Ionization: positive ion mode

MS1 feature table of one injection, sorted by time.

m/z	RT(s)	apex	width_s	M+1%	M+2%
692.662	917	2.0e1	3	-	-
575.508	917	1.9e1	6	-	-
603.525	917	1.8e1	4	-	-
686.597	917	1.8e1	7	-	-
113.971	917	1.7e1	3	-	-
694.659	917	1.7e1	4	-	-
483.444	917	1.3e1	6	-	-
571.434	917	1.3e1	4	-	-
524.487	918	5.4e1	7	-	-
546.473	918	4.4e1	6	-	-
624.585	918	3.3e1	4	-	-
607.552	918	3.1e1	4	-	-
537.484	918	2.9e1	3	-	-
672.588	918	2.8e1	7	-	-
593.541	918	2.7e1	6	-	-
527.512	918	2.4e1	6	-	-
498.476	918	2.2e1	5	-	-
521.464	918	1.7e1	4	-	-
452.402	918	9.1e0	5	-	-
144.985	918	5.8e1	22	-	-
373.086	918	5.4e1	2	-	-
560.483	918	4.2e1	14	-	-
165.994	918	3.8e1	11	-	-
596.565	918	3.4e1	3	-	-
558.463	918	2.7e1	9	48	-
621.579	918	2.6e1	9	-	-
595.569	918	2.2e1	4	-	-
223.986	919	4.5e1	6	-	-
555.150	919	4.1e1	3	-	-
496.456	919	3.8e1	7	-	-
583.556	919	1.6e1	5	-	-
636.592	919	5.6e1	7	-	-
634.586	919	4.7e1	8	-	-
606.560	919	4.6e1	10	-	-
588.513	919	4.1e1	5	-	-
549.483	919	3.7e1	12	-	-
468.440	919	1.9e1	4	-	-
244.878	919	1.7e1	4	-	-
554.535	920	4.4e1	5	-	-
546.467	920	3.4e1	3	-	-
508.244	920	3.2e1	5	-	-
428.290	920	1.9e1	5	-	-
183.964	920	1.5e1	6	-	-
730.681	920	1.5e1	7	-	-
215.124	920	1.2e1	3	-	-
676.629	920	3.6e1	11	-	-
575.495	920	2.8e1	4	-	-
146.982	920	2.5e1	4	-	-
611.580	920	2.1e1	5	-	-
301.135	920	1.7e1	4	-	-
165.991	921	4.2e1	5	-	-
223.982	921	3.9e1	3	-	-
574.497	921	3.9e1	12	-	-
607.563	921	2.6e1	3	-	-
581.536	921	2.4e1	4	-	-
422.321	921	1.8e1	3	-	-
102.516	921	9.7e0	3	-	-
548.487	921	5.6e1	9	-	-
616.534	921	3.4e1	6	-	-
523.475	921	2.4e1	13	-	-
124.094	921	1.1e1	3	-	-
605.541	922	3.1e1	9	-	-
541.507	922	2.4e1	5	-	-
561.484	922	2.2e1	7	-	-
145.958	922	5.3e1	14	-	-
562.511	922	4.9e1	5	-	-
494.448	922	3.6e1	6	-	-
674.612	922	3.2e1	8	-	-
660.594	922	3.1e1	7	-	-
642.553	922	2.8e1	3	-	-
690.638	922	2.5e1	4	-	-
470.442	922	2.0e1	6	-	-
125.975	922	1.4e1	4	-	-
608.572	923	5.6e1	10	-	-
510.465	923	5.0e1	8	-	-
692.604	923	4.3e1	4	-	-
586.483	923	2.5e1	4	-	-
182.194	923	1.0e1	3	-	-
630.553	923	4.1e1	11	-	-
515.332	923	3.7e1	3	-	-
658.579	923	3.4e1	8	-	-
662.614	923	3.0e1	3	-	-
607.551	923	2.8e1	4	-	-
537.492	923	2.7e1	5	-	-
633.565	923	2.6e1	6	-	-
514.492	923	1.9e1	8	-	-
601.495	923	1.4e1	4	-	-
568.539	924	4.7e1	2	-	-
534.469	924	4.6e1	14	-	-
101.015	924	3.4e1	17	-	-
635.594	924	2.6e1	6	-	-
555.531	924	2.5e1	6	-	-
713.626	924	1.2e1	4	-	-
543.166	924	1.1e1	6	-	-
512.487	924	3.8e1	3	-	-
453.761	924	3.1e1	7	-	-
704.641	924	2.3e1	6	-	-
509.456	924	2.0e1	3	-	-
628.538	925	2.6e1	3	-	-
547.470	925	2.0e1	3	-	-
